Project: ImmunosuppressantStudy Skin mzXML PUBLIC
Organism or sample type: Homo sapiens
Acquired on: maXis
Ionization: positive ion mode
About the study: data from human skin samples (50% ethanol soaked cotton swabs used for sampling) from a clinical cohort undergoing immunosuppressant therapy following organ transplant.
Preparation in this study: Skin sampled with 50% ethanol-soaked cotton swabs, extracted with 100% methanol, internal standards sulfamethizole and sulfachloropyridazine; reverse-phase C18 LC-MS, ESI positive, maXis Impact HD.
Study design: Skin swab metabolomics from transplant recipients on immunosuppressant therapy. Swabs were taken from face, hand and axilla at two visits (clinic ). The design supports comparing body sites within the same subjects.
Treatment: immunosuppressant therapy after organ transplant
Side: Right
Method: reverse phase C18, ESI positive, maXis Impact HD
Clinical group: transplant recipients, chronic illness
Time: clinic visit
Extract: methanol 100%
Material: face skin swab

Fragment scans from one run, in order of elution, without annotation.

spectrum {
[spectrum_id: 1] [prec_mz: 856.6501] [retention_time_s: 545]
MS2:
93.067,3 99.044,3
110.104,3 119.049,3
121.066,3 121.103,3
125.094,2 133.084,3
137.132,5 165.091,3
219.210,5 233.191,7
234.195,5 263.237,4
277.216,13 278.221,4
281.247,100 282.250,17
283.252,4 321.237,4
853.611,3 856.649,20
}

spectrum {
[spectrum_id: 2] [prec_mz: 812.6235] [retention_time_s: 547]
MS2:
107.084,2 111.081,3
117.092,2 121.064,3
133.086,3 147.078,2
165.091,5 165.128,2
209.117,3 219.212,7
233.190,10 237.224,3
259.207,2 277.216,13
278.220,3 281.248,100
282.251,17 283.254,3
321.241,2 325.276,3
812.620,13
}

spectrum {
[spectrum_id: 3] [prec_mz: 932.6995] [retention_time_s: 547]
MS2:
117.090,5 133.087,4
165.093,5 175.130,8
233.190,7 234.174,5
259.204,5 269.247,100
270.252,19 271.254,5
277.216,8 278.215,4
291.221,4 292.219,5
314.282,5 321.245,5
357.305,8 929.639,4
930.622,5 930.796,5
931.135,7 932.690,23
}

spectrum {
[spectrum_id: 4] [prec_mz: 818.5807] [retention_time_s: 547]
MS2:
99.077,3 122.068,4
123.084,3 145.103,4
191.106,4 194.085,3
223.135,4 239.118,3
244.164,4 263.171,4
281.249,5 282.252,8
310.284,4 563.406,3
586.846,4 769.677,4
790.579,3 815.536,5
815.602,5 816.583,3
816.890,4 818.581,100
}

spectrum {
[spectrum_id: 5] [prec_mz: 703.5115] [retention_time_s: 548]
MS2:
129.084,2 134.116,2
149.047,2 233.177,2
255.232,3 256.209,2
256.232,5 295.902,2
331.112,2 349.164,2
359.029,2 393.231,2
417.226,5 418.226,2
431.232,2 562.473,2
563.424,3 633.485,2
645.459,2 700.474,2
701.497,13 703.511,100
}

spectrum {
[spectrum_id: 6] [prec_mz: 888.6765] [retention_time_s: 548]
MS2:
133.086,3 165.091,4
233.190,9 267.233,2
269.248,100 270.251,20
277.215,8 313.274,3
885.623,2 888.675,18
}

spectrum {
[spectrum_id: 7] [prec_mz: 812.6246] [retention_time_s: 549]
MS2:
97.064,8 111.078,12
117.092,17 121.065,14
121.105,12 133.083,8
203.126,13 219.209,16
233.181,16 277.218,21
278.217,9 281.247,100
282.250,33 283.262,9
302.293,8 327.142,8
429.237,7 531.330,8
645.446,11 646.471,9
741.515,9 812.618,24
}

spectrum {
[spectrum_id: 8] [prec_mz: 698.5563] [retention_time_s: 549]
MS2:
109.068,9 131.030,9
133.090,9 147.015,10
148.008,9 153.093,12
195.138,10 196.141,10
233.183,11 255.232,100
256.235,12 277.183,11
277.219,11 311.250,10
403.257,10 417.224,39
427.265,10 445.261,13
583.441,12 695.492,15
695.542,17 698.553,11
}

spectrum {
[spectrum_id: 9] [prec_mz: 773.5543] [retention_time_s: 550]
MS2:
84.093,2 121.032,2
135.080,2 148.087,2
233.186,2 269.245,3
281.248,4 282.250,8
283.251,5 317.877,2
415.275,1 427.148,1
427.219,2 487.291,2
491.301,2 500.293,2
713.633,1 754.555,2
770.507,2 770.595,2
771.574,3 773.555,100
}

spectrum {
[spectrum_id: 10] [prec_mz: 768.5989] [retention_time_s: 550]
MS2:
97.103,5 121.100,4
133.084,5 135.112,4
137.133,3 147.079,5
165.088,5 209.116,3
217.132,3 219.215,9
227.137,3 233.190,7
234.192,4 277.216,10
281.247,100 281.291,4
282.252,20 283.255,4
487.303,3 764.851,3
765.597,3 768.603,11
}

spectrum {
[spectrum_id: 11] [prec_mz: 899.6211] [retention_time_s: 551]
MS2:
87.043,89 117.090,34
145.088,30 176.137,23
203.129,100 204.133,22
233.174,20 258.161,21
259.167,17 261.165,25
281.248,17 283.262,21
341.194,33 407.306,22
476.297,19 533.330,18
554.351,20 765.481,28
879.112,25 882.573,21
897.624,25 899.615,72
}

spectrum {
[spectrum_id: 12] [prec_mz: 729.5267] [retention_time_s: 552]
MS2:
109.104,1 153.127,1
177.113,2 226.952,1
255.239,1 261.148,1
269.249,2 279.124,1
281.247,5 282.250,2
283.255,2 299.192,1
426.806,1 447.277,1
448.335,1 475.310,4
509.438,1 727.416,2
727.497,5 727.721,2
728.008,4 729.526,100
}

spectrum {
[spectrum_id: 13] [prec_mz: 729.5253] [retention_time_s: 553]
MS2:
109.100,3 133.082,2
152.115,2 178.905,2
193.082,2 233.020,2
261.145,3 281.242,3
317.877,3 330.199,2
417.219,5 447.266,3
447.307,3 473.301,3
475.299,3 562.372,2
590.474,2 671.389,2
727.493,5 727.592,3
727.977,8 729.525,100
}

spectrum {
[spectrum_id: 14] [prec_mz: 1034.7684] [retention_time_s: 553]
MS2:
133.086,2 165.090,4
175.098,2 233.191,7
234.192,2 259.204,3
277.216,12 278.219,3
283.262,100 284.266,14
285.269,4 321.243,2
327.287,6 415.341,3
1034.768,21
}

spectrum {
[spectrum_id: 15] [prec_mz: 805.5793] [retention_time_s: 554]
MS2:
139.111,3 183.098,2
202.055,2 226.956,3
233.192,5 255.230,3
267.160,2 269.247,21
270.252,11 271.254,5
311.293,3 318.223,3
411.371,2 425.917,2
636.480,2 707.155,2
801.614,4 802.864,3
802.924,2 803.548,4
803.605,5 805.579,100
}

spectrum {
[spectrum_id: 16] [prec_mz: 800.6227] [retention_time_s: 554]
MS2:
133.086,3 147.082,3
165.091,3 194.129,2
233.188,7 253.138,3
267.233,3 269.247,100
270.251,17 271.250,4
277.214,12 278.221,3
295.894,3 303.230,2
408.251,2 798.604,2
800.617,14
}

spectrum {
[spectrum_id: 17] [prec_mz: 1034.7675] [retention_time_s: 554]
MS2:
87.044,3 117.092,3
131.073,3 133.086,3
147.080,3 149.097,4
165.092,3 209.119,4
211.133,5 233.189,15
234.193,5 259.206,5
277.216,12 278.220,4
283.262,100 284.265,31
285.270,6 321.242,4
327.289,6 415.340,4
1032.713,3 1034.769,25
}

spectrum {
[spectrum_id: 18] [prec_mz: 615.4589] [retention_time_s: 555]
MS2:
125.094,11 148.010,9
149.097,9 214.808,8
235.973,9 242.852,8
283.234,9 317.132,12
317.171,45 318.171,12
319.191,11 331.195,12
352.803,13 357.196,10
375.247,9 560.551,10
611.468,9 611.884,9
612.342,9 612.922,9
613.471,9 615.459,100
}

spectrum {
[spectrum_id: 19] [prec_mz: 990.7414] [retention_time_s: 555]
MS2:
121.065,3 133.084,3
147.080,3 209.117,2
233.190,6 277.215,12
283.263,100 284.266,23
285.270,4 321.238,3
327.289,4 371.316,2
415.340,3 990.742,25
}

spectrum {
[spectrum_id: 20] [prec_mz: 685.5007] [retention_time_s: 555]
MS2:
81.072,2 101.071,3
146.982,2 155.102,2
157.122,2 163.114,2
185.138,2 233.008,2
237.007,2 282.248,3
307.987,2 323.866,2
399.214,4 401.230,5
402.233,3 403.246,3
417.151,2 430.074,2
460.280,2 614.389,2
682.089,6 685.498,100
}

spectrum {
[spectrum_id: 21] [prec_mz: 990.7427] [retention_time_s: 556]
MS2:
121.064,2 165.093,3
177.112,2 191.108,2
233.191,8 255.160,3
277.218,12 278.223,3
283.263,100 284.266,18
285.268,2 317.883,2
321.238,3 327.290,3
415.340,2 990.742,19
}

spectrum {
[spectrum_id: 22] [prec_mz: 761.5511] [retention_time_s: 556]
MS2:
117.094,4 130.104,3
177.157,3 203.127,3
221.126,3 226.950,4
269.249,6 270.251,14
271.252,13 278.216,4
447.291,5 516.358,5
683.443,3 715.325,3
733.430,3 758.535,3
758.597,6 759.413,3
759.489,7 759.575,6
759.919,3 761.552,100
}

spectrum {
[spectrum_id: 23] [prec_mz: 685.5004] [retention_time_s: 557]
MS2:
125.025,6 133.096,7
141.091,6 175.947,6
206.130,7 233.078,7
244.093,6 269.247,8
291.104,6 304.030,6
307.153,9 327.192,6
344.153,6 388.208,6
400.232,5 401.229,44
402.240,17 429.260,14
529.339,6 654.396,7
683.486,14 685.497,100
}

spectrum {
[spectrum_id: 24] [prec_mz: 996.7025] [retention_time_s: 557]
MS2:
99.039,6 119.053,9
133.085,8 198.017,5
225.073,6 251.135,9
267.021,6 277.216,9
283.266,26 284.266,18
285.270,13 399.117,5
563.909,6 757.532,6
758.004,6 871.566,6
992.468,6 993.596,6
993.672,8 993.784,8
994.965,12 996.705,100
}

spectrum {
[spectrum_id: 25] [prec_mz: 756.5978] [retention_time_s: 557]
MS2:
115.110,6 121.062,5
124.090,4 135.082,4
233.194,6 269.248,100
270.250,16 271.265,4
277.217,12 278.220,4
283.265,5 321.711,4
331.210,4 369.261,5
386.961,4 429.220,4
429.271,4 475.312,4
700.473,5 753.543,5
754.110,4 756.600,12
}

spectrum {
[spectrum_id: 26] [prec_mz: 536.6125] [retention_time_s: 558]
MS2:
123.082,4 146.970,4
151.076,4 184.890,4
195.972,6 240.855,4
250.116,5 255.126,4
263.163,6 264.158,4
264.272,3 282.278,14
295.899,5 298.350,6
299.303,6 349.162,6
366.074,4 381.170,4
501.416,4 533.412,3
534.416,4 536.609,100
}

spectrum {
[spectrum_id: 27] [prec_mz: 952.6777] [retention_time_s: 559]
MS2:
115.073,4 117.091,10
212.143,4 217.099,3
233.084,3 233.187,4
263.169,4 283.262,15
284.267,11 285.268,6
295.275,3 385.177,3
407.299,3 525.397,3
613.482,4 659.470,4
728.982,4 949.722,3
950.127,5 950.438,11
950.938,13 952.677,100
}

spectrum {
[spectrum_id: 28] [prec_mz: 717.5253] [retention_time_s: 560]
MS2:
131.033,6 218.920,7
261.147,6 263.234,5
269.247,9 270.254,6
281.256,5 282.213,5
295.891,6 297.254,5
309.289,6 368.966,6
373.245,5 429.269,6
431.279,8 433.248,6
468.370,6 517.385,5
715.505,12 715.554,10
715.673,6 717.528,100
}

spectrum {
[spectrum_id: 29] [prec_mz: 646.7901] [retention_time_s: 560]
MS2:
117.092,46 175.132,51
291.216,48 295.889,43
313.201,75 314.206,45
331.206,77 336.194,42
361.198,94 362.236,44
363.212,51 371.239,73
380.748,46 389.251,100
447.296,98 487.319,40
545.366,41 583.392,43
606.459,51 612.916,50
621.416,78 644.608,48
}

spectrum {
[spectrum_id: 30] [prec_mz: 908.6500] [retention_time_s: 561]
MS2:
133.086,4 160.125,3
255.231,5 279.230,4
281.254,3 283.261,10
284.266,14 285.269,9
481.283,4 858.697,3
903.704,4 904.704,5
904.956,3 905.503,3
906.023,4 906.415,21
906.509,6 906.568,5
906.702,4 906.911,34
907.017,3 908.649,100
}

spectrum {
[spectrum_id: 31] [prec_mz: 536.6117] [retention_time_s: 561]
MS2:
123.115,3 184.886,2
186.912,4 191.023,4
195.965,3 196.970,4
197.074,4 254.249,5
282.280,18 299.310,3
401.188,3 424.255,4
449.208,3 463.271,3
515.321,4 534.538,3
536.611,100
}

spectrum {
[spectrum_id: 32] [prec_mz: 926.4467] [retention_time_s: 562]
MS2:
87.045,18 89.059,27
117.090,24 119.050,37
120.057,24 133.085,78
143.090,19 145.068,19
147.046,24 163.078,49
167.056,20 177.112,38
187.114,19 207.105,55
221.138,18 239.093,16
251.130,35 261.172,16
283.173,17 299.062,19
309.279,100 310.286,21
}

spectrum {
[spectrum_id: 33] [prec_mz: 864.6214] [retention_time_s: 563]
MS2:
133.080,2 208.105,2
234.195,2 277.214,2
283.230,2 283.263,11
284.268,5 285.270,7
286.254,2 561.358,2
819.582,2 860.671,3
861.486,2 861.657,2
861.935,3 861.979,2
862.382,11 862.555,2
862.664,2 862.887,22
863.117,2 864.624,100
}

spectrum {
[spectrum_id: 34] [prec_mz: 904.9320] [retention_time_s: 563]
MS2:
87.046,11 89.058,23
115.075,11 119.051,12
133.085,33 145.068,11
147.046,15 163.078,30
177.113,15 189.094,14
207.106,18 233.190,12
239.094,12 251.130,18
277.214,18 281.244,15
283.262,100 284.266,20
359.032,17 902.109,15
902.595,16 902.687,25
}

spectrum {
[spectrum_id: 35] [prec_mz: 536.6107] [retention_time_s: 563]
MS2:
105.003,9 109.099,7
113.132,5 148.011,5
179.115,6 191.015,6
195.973,6 213.977,9
233.029,10 254.897,5
255.135,5 265.146,5
282.281,26 298.349,5
299.074,6 301.314,5
344.973,5 425.223,5
461.114,5 463.254,6
519.433,5 536.611,100
}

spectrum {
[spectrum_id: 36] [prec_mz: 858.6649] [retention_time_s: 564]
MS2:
89.059,3 119.052,6
133.086,14 147.048,4
147.077,4 163.077,3
165.092,3 177.113,5
189.092,3 195.053,3
207.104,7 222.143,3
233.188,9 251.133,3
277.215,12 281.250,4
283.264,100 284.267,28
285.268,3 301.082,3
415.341,3 858.668,17
}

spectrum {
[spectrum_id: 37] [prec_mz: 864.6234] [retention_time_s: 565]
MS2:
89.059,6 119.029,6
133.086,10 157.123,9
158.965,6 163.078,6
177.113,8 221.150,6
225.043,7 231.108,6
283.266,7 284.264,6
666.438,6 699.458,6
830.583,6 847.703,6
861.999,8 862.385,79
862.466,7 862.747,6
862.883,100 864.624,63
}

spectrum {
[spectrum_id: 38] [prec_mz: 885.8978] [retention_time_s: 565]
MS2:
89.064,4 133.086,7
147.048,9 165.090,7
189.162,5 207.106,6
222.075,3 233.190,10
239.095,4 269.250,4
277.216,9 309.114,4
309.278,100 310.280,19
311.284,5 321.241,3
353.313,6 441.276,4
579.479,4 622.422,4
883.603,6 885.893,24
}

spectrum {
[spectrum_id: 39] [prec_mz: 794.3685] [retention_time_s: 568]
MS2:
89.060,69 119.050,66
120.052,31 133.085,75
145.074,26 147.045,64
157.120,23 163.081,100
177.116,41 185.114,25
207.106,36 239.094,36
249.153,29 251.129,25
281.250,64 299.059,31
302.113,25 317.878,25
361.020,29 791.475,38
792.035,25 792.599,26
}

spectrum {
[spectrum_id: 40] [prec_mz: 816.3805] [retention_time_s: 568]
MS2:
60.986,7 133.087,10
147.047,11 167.061,8
177.112,8 207.104,7
233.193,8 239.106,7
251.128,9 277.215,17
281.240,7 283.263,100
284.267,21 285.267,12
295.891,10 299.060,8
503.303,7 529.295,8
813.471,8 814.031,8
814.535,17 814.641,8
}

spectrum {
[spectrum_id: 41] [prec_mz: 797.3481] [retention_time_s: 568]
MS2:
77.006,17 89.083,11
109.101,11 119.051,22
163.078,15 167.094,14
175.111,15 195.099,16
251.128,13 290.147,11
300.061,11 309.278,37
395.212,11 413.175,12
432.097,11 627.466,11
774.209,12 794.229,11
794.502,25 795.455,15
795.525,11 797.343,100
}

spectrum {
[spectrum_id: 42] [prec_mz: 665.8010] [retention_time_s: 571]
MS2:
101.059,38 117.091,54
173.106,34 175.134,42
179.073,38 283.262,39
291.213,100 313.200,67
351.738,38 409.261,46
458.318,35 496.842,46
503.313,39 505.347,68
511.328,34 545.878,34
574.389,35 621.424,39
662.758,39 663.449,37
663.522,35 663.538,46
}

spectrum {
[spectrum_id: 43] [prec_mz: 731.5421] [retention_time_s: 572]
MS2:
149.098,2 226.961,2
255.152,2 283.158,1
284.263,3 285.271,1
293.904,1 304.197,1
317.878,2 328.292,2
345.159,2 399.937,1
459.282,2 618.469,2
727.794,2 727.969,2
728.493,2 729.407,2
729.515,3 729.571,3
729.914,4 731.543,100
}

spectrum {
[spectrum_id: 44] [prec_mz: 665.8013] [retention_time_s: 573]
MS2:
87.045,37 175.131,96
233.174,75 263.955,38
283.264,44 291.224,35
295.899,36 313.203,55
331.210,40 368.146,35
368.957,47 371.239,45
389.251,100 417.243,39
447.285,65 505.345,41
603.406,41 621.422,39
649.412,36 651.456,43
652.432,45 663.438,67
}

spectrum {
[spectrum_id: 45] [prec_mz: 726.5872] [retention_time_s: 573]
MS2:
81.067,5 119.035,6
147.052,9 165.088,6
190.018,5 204.159,6
212.007,6 218.920,6
233.081,7 239.109,7
251.134,10 251.169,6
255.228,6 261.115,7
283.263,100 284.266,28
285.269,8 299.058,6
343.189,7 343.217,7
724.741,7 726.582,14
}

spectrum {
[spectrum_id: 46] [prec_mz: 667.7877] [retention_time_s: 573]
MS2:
175.136,14 233.184,10
253.931,8 255.234,10
283.265,14 291.216,10
317.874,8 331.234,8
343.230,8 385.235,18
409.763,9 429.291,10
438.300,10 496.341,12
505.336,9 506.339,8
545.369,10 564.378,10
664.762,9 665.257,8
666.271,8 667.789,100
}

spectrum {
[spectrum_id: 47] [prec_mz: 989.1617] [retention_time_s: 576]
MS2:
87.045,24 117.089,16
145.107,9 157.125,19
159.139,12 200.113,11
201.128,13 203.131,12
211.097,9 277.148,11
287.686,10 417.249,11
429.273,11 435.231,11
457.273,11 475.280,14
737.474,9 737.537,10
986.546,11 986.672,30
987.172,17 989.162,100
}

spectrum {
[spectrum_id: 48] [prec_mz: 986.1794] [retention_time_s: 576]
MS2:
87.042,46 99.071,29
115.088,18 117.089,42
175.133,29 203.129,100
233.175,33 259.172,21
287.183,21 319.211,19
341.189,25 357.065,19
359.213,22 487.325,19
515.317,19 568.862,18
728.589,21 737.499,19
965.718,18 983.649,22
983.726,20 986.175,83
}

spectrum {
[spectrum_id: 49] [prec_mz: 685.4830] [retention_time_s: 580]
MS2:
117.093,86 175.133,92
176.139,51 217.088,48
233.176,100 313.196,67
333.176,51 342.212,67
345.201,50 359.157,49
369.090,50 371.243,62
380.241,58 389.253,60
403.244,60 438.285,60
505.334,49 524.320,46
621.405,48 681.711,57
683.472,66 683.526,46
}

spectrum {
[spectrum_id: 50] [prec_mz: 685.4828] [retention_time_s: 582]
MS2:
117.091,48 179.081,33
189.047,37 281.263,46
291.216,39 345.205,50
371.238,43 380.239,42
389.250,71 399.210,66
401.230,44 417.240,37
431.280,100 447.294,45
495.305,34 505.337,33
545.354,37 545.864,47
641.945,37 679.455,49
683.477,36 683.550,39
}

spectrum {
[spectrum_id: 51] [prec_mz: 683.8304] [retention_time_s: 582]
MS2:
87.046,63 117.089,71
170.124,44 175.135,63
183.144,44 233.173,79
295.894,58 342.221,87
342.725,54 351.239,49
389.257,81 409.772,69
429.261,46 431.272,73
438.287,100 447.297,70
505.340,70 563.371,55
651.435,49 670.784,86
680.462,61 681.233,54
}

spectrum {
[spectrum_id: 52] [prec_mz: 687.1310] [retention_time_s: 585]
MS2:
87.044,8 117.090,21
186.124,8 249.136,6
255.154,5 313.199,11
331.211,8 389.252,8
409.260,6 431.269,10
432.278,7 438.782,6
447.292,6 448.291,7
475.291,6 533.330,6
563.375,5 613.417,5
646.943,7 685.436,14
685.501,7 687.133,100
}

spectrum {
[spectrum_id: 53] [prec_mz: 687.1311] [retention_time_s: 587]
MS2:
175.137,16 195.970,14
200.155,11 203.130,19
331.208,10 342.194,12
347.222,10 389.255,17
431.277,15 445.276,11
467.309,11 496.305,12
496.342,12 525.844,11
554.379,11 564.374,14
568.367,10 585.506,13
591.372,11 621.430,14
685.440,19 687.136,100
}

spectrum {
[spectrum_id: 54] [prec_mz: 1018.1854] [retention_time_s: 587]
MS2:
87.042,18 89.047,10
117.092,19 145.085,13
161.137,9 163.094,10
175.103,11 196.004,9
200.120,12 203.127,10
229.145,9 233.175,11
234.183,9 255.158,9
261.168,14 291.215,11
292.213,9 319.190,11
1015.192,13 1015.691,33
1016.193,18 1018.180,100
}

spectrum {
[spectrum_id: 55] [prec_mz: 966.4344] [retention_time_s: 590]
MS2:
89.059,9 117.040,9
119.051,14 133.087,20
145.067,12 147.048,11
159.100,8 163.085,9
176.098,9 189.093,11
191.073,10 221.130,17
223.091,11 237.234,10
239.092,10 287.145,9
417.135,9 962.940,10
963.577,9 963.962,18
964.455,22 966.435,100
}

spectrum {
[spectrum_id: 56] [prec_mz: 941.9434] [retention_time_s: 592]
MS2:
89.060,38 115.073,28
119.056,40 133.086,85
147.046,72 149.046,32
163.078,100 165.078,32
175.093,30 177.112,72
189.091,34 207.105,81
225.037,44 233.127,38
251.130,50 281.251,29
355.061,32 401.225,28
471.275,27 577.133,25
939.304,30 941.946,54
}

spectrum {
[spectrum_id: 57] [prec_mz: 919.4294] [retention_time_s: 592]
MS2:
75.029,35 89.060,58
119.051,52 133.086,100
134.090,32 147.047,44
149.045,36 157.119,50
159.099,37 163.078,66
167.054,40 177.111,54
205.127,41 207.104,64
208.106,32 233.120,31
239.097,40 251.131,46
295.151,43 299.061,35
337.203,32 356.068,35
}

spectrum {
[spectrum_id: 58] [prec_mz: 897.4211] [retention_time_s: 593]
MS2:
87.043,58 89.059,52
133.085,96 133.129,30
145.070,41 147.049,100
163.078,94 166.073,34
167.055,61 175.132,35
200.133,33 203.119,30
207.105,96 221.137,34
239.089,48 240.097,30
247.120,30 251.131,100
381.224,37 513.402,30
513.876,34 679.452,33
}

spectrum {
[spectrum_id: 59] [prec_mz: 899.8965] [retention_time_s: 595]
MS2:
89.057,11 119.051,11
133.085,14 147.046,13
163.081,12 166.091,8
189.095,10 191.015,9
207.105,12 228.823,9
230.099,10 239.095,19
242.949,8 243.045,9
400.223,8 467.307,9
503.361,8 511.909,9
613.911,8 897.644,12
898.067,9 899.893,100
}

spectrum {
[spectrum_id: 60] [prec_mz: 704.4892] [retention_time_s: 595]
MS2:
117.093,100 157.105,49
255.153,47 273.190,41
291.219,56 317.877,54
342.728,41 359.202,48
371.241,42 411.876,37
417.240,37 423.262,42
447.296,61 452.287,44
467.304,58 475.279,63
553.314,39 554.852,37
563.374,38 621.412,70
622.402,53 671.124,45
}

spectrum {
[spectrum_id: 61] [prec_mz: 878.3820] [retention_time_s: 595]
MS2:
87.042,7 89.058,7
120.052,8 133.085,27
163.080,15 167.062,11
170.033,6 187.124,12
215.149,6 226.042,7
226.989,6 239.094,14
281.252,10 355.069,8
409.274,6 535.712,7
580.049,7 641.929,7
713.132,8 874.577,7
875.580,8 878.379,100
}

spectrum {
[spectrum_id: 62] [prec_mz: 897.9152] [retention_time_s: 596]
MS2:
75.013,38 89.059,76
103.020,37 117.097,34
119.051,43 121.034,37
133.084,52 165.087,34
168.055,32 189.095,39
207.103,74 239.093,100
253.129,32 261.044,35
268.151,36 278.140,45
283.184,38 295.100,33
505.334,45 583.931,34
884.778,40 897.903,43
}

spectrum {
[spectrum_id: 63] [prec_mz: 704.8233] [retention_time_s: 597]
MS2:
87.042,45 117.093,28
158.967,33 176.961,30
191.015,29 196.141,29
226.951,100 227.959,32
233.174,42 252.882,31
255.922,38 283.265,52
299.068,35 317.875,35
353.930,29 359.202,32
496.664,39 505.326,45
573.159,30 668.105,38
679.463,38 690.445,39
}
